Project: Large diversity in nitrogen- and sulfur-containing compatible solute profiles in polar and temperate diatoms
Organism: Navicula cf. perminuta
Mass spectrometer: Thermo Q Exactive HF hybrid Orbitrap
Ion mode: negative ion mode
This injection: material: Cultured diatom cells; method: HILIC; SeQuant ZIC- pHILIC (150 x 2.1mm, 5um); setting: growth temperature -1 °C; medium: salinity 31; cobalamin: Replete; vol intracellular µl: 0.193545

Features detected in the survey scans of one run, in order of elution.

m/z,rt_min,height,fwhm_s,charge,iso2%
276.989,11.94,2.6e5,6,-,-
118.022,11.94,2.0e5,11,-,-
200.986,11.94,1.8e5,10,-,-
76.990,11.94,1.1e5,6,-,-
61.017,11.96,4.7e5,14,-,-
323.005,11.96,1.8e5,18,-,-
144.029,11.96,1.5e5,15,-,-
195.051,11.96,1.1e5,10,-,-
60.957,11.98,3.3e5,22,-,-
113.023,11.98,1.8e5,41,-,-
287.050,11.98,1.4e5,10,-,-
274.105,12.01,3.2e5,11,-,-
133.040,12.01,2.0e5,11,-,-
116.024,12.01,1.5e5,9,-,-
61.036,12.02,2.6e5,26,-,-
61.010,12.02,1.9e5,22,-,-
143.107,12.04,9.7e4,9,-,-
72.992,12.04,9.3e4,12,-,-
131.035,12.07,6.4e5,6,-,-
130.040,12.07,5.9e5,6,-,-
120.056,12.07,5.8e5,7,-,-
157.051,12.07,5.0e5,14,-,-
105.045,12.07,4.8e5,7,-,-
134.035,12.07,4.6e5,5,-,-
98.024,12.07,4.6e5,222,-,-
110.035,12.07,4.0e5,6,-,-
171.067,12.07,3.9e5,11,-,-
121.051,12.07,3.8e5,23,-,-
147.067,12.07,3.6e5,12,-,-
107.024,12.07,3.6e5,5,-,-
186.078,12.07,3.5e5,15,-,-
159.067,12.07,3.5e5,5,-,-
123.055,12.07,3.5e5,6,-,-
149.046,12.07,2.7e5,10,-,-
93.008,12.07,2.3e5,11,-,-
90.009,12.07,2.3e5,10,-,-
146.071,12.07,2.2e5,10,-,-
177.078,12.07,1.9e5,14,-,-
187.062,12.07,1.8e5,25,-,-
216.089,12.07,1.7e5,9,-,-
112.039,12.07,1.5e5,13,-,-
144.056,12.07,1.5e5,26,-,-
113.035,12.07,1.4e5,6,-,-
85.028,12.07,1.2e5,12,-,-
108.056,12.07,1.1e5,6,-,-
82.029,12.09,7.2e5,4,-,-
82.040,12.09,6.3e5,4,-,-
148.051,12.09,6.3e5,5,-,-
136.051,12.09,6.0e5,5,-,-
81.045,12.09,5.2e5,5,-,-
163.062,12.09,5.1e5,5,-,-
133.051,12.09,4.5e5,5,-,-
150.066,12.09,4.2e5,11,-,-
111.055,12.09,4.1e5,4,-,-
122.035,12.09,3.7e5,6,-,-
95.024,12.09,3.6e5,5,-,-
99.019,12.09,3.1e5,8,-,-
124.051,12.09,3.1e5,6,-,-
86.024,12.09,2.9e5,10,-,-
138.066,12.09,2.6e5,12,-,-
162.066,12.09,2.4e5,8,-,-
125.035,12.09,2.1e5,7,-,-
111.019,12.09,2.0e5,5,-,-
131.082,12.09,2.0e5,11,-,-
121.040,12.09,1.9e5,5,-,-
184.062,12.09,1.5e5,10,-,-
112.998,12.09,1.4e5,10,-,-
146.035,12.09,1.4e5,11,-,-
76.990,12.09,1.4e5,8,-,-
115.039,12.09,1.3e5,21,-,-
174.088,12.09,1.3e5,11,-,-
100.039,12.09,1.2e5,11,-,-
119.024,12.09,1.2e5,7,-,-
135.029,12.10,3.0e5,34,-,-
90.970,12.14,4.9e5,47,-,-
227.429,12.14,1.9e5,23,-,-
61.009,12.14,1.4e5,15,-,-
215.074,12.17,2.9e5,14,-,-
154.947,12.17,1.9e5,37,-,-
193.035,12.17,1.7e5,15,-,-
213.087,12.17,1.3e5,9,-,-
283.637,12.17,9.2e4,8,-,-
229.048,12.18,6.2e5,12,-,-
256.068,12.18,4.1e5,15,-,-
387.151,12.18,3.7e5,10,-,-
297.046,12.18,2.3e5,8,-,-
89.023,12.18,1.0e5,10,-,-
87.044,12.18,1.0e5,12,-,-
172.957,12.20,3.9e5,42,-,-
60.979,12.20,2.7e5,30,-,-
215.053,12.20,2.4e5,13,-,-
231.045,12.20,2.4e5,10,-,-
61.998,12.22,2.2e5,8,-,-
249.029,12.22,1.5e5,8,-,-
139.039,12.22,1.5e5,12,-,-
255.034,12.22,1.4e5,9,-,-
214.079,12.22,1.3e5,13,-,-
233.052,12.23,3.4e5,12,-,-
97.040,12.25,1.7e5,14,-,-
78.958,12.25,1.4e5,8,-,-
190.073,12.25,1.2e5,24,-,-
115.075,12.25,1.1e5,10,-,-
164.035,12.25,1.1e5,9,-,-
300.049,12.26,2.5e5,23,-,-
324.032,12.26,1.4e5,6,-,-
89.013,12.26,1.0e5,9,-,-
82.040,12.28,4.7e5,8,-,-
61.003,12.28,3.7e5,10,-,-
210.059,12.28,2.6e5,45,-,-
108.019,12.28,1.8e5,6,-,-
177.077,12.28,1.7e5,7,-,-
172.062,12.28,1.5e5,14,-,-
173.083,12.28,1.5e5,10,-,-
161.082,12.28,1.1e5,6,-,-
68.013,12.30,4.1e5,9,-,-
60.978,12.30,2.2e5,13,-,-
61.005,12.31,3.1e5,20,-,-
121.040,12.31,1.2e5,6,-,-
112.039,12.31,8.8e4,10,-,-
118.040,12.33,5.2e5,8,-,-
123.055,12.33,3.8e5,9,-,-
61.027,12.33,3.1e5,28,-,-
133.040,12.33,1.9e5,8,-,-
125.035,12.33,1.5e5,16,-,-
93.008,12.33,1.0e5,12,-,-
157.011,12.38,9.6e4,6,-,-
61.115,12.39,6.1e5,18,-,-
60.869,12.39,5.8e5,9,-,-
115.039,12.39,1.2e5,5,-,-
103.003,12.44,2.6e5,19,-,-
80.916,12.44,1.7e5,15,-,-
339.904,12.44,1.5e5,48,-,-
132.983,12.44,1.4e5,19,-,-
68.013,12.46,4.6e5,10,-,-
214.080,12.46,2.3e5,36,-,-
137.035,12.46,1.2e5,6,-,-
156.942,12.46,1.1e5,13,-,-
115.003,12.47,7.0e5,12,-,-
115.075,12.47,1.0e5,8,-,-
90.970,12.49,6.1e5,34,-,-
503.162,12.50,4.8e5,33,1,-
63.999,12.50,1.5e5,8,-,-
75.993,12.50,1.3e5,12,-,-
148.961,12.50,1.1e5,9,-,-
61.036,12.52,3.0e5,6,-,-
100.984,12.52,1.9e5,92,-,-
278.118,12.52,1.9e5,14,-,-
89.023,12.52,1.9e5,14,-,-
61.010,12.52,1.6e5,11,-,-
135.018,12.52,1.0e5,9,-,-
206.163,12.52,9.4e4,11,-,-
148.952,12.52,8.8e4,8,-,-
72.992,12.54,1.4e5,12,-,-
261.073,12.54,1.3e5,8,-,-
101.060,12.54,1.2e5,14,-,-
61.115,12.58,6.0e5,13,-,-
389.126,12.62,3.4e5,9,-,-
60.979,12.62,2.5e5,26,-,-
355.154,12.62,1.5e5,13,-,-
105.045,12.63,6.7e5,5,-,-
148.051,12.63,6.4e5,5,-,-
186.078,12.63,3.9e5,5,-,-
162.066,12.63,3.0e5,6,-,-
111.055,12.63,2.8e5,5,-,-
172.062,12.63,2.4e5,6,-,-
141.000,12.63,1.4e5,32,-,-
112.998,12.63,1.1e5,31,-,-
60.967,12.65,7.3e5,11,-,-
61.010,12.65,1.8e5,31,-,-
375.119,12.65,1.6e5,11,-,-
137.035,12.66,1.5e5,20,-,-
352.146,12.68,7.1e5,13,-,-
61.017,12.68,4.5e5,8,-,-
375.131,12.68,3.1e5,12,-,-
75.993,12.68,1.4e5,8,-,-
80.011,12.68,1.3e5,11,-,-
471.085,12.68,1.1e5,14,-,-
200.986,12.70,4.1e5,12,-,-
60.973,12.70,1.7e5,18,-,-
227.429,12.71,1.9e5,20,-,-
237.124,12.71,1.7e5,94,-,-
97.040,12.73,1.5e5,11,-,-
143.107,12.73,1.0e5,10,-,-
92.024,12.74,7.2e5,4,-,-
82.029,12.74,6.7e5,4,-,-
68.013,12.74,6.0e5,5,-,-
136.051,12.74,6.0e5,5,-,-
66.009,12.74,5.1e5,6,-,-
123.055,12.74,5.1e5,4,-,-
148.051,12.74,5.0e5,4,-,-
95.024,12.74,4.9e5,5,-,-
61.115,12.74,4.9e5,11,-,-
163.062,12.74,4.8e5,5,-,-
107.024,12.74,3.5e5,6,-,-
133.051,12.74,3.3e5,5,-,-
175.062,12.74,3.3e5,5,-,-
61.027,12.74,3.2e5,9,-,-
110.035,12.74,2.9e5,6,-,-
138.066,12.74,2.7e5,5,-,-
149.046,12.74,2.6e5,7,-,-
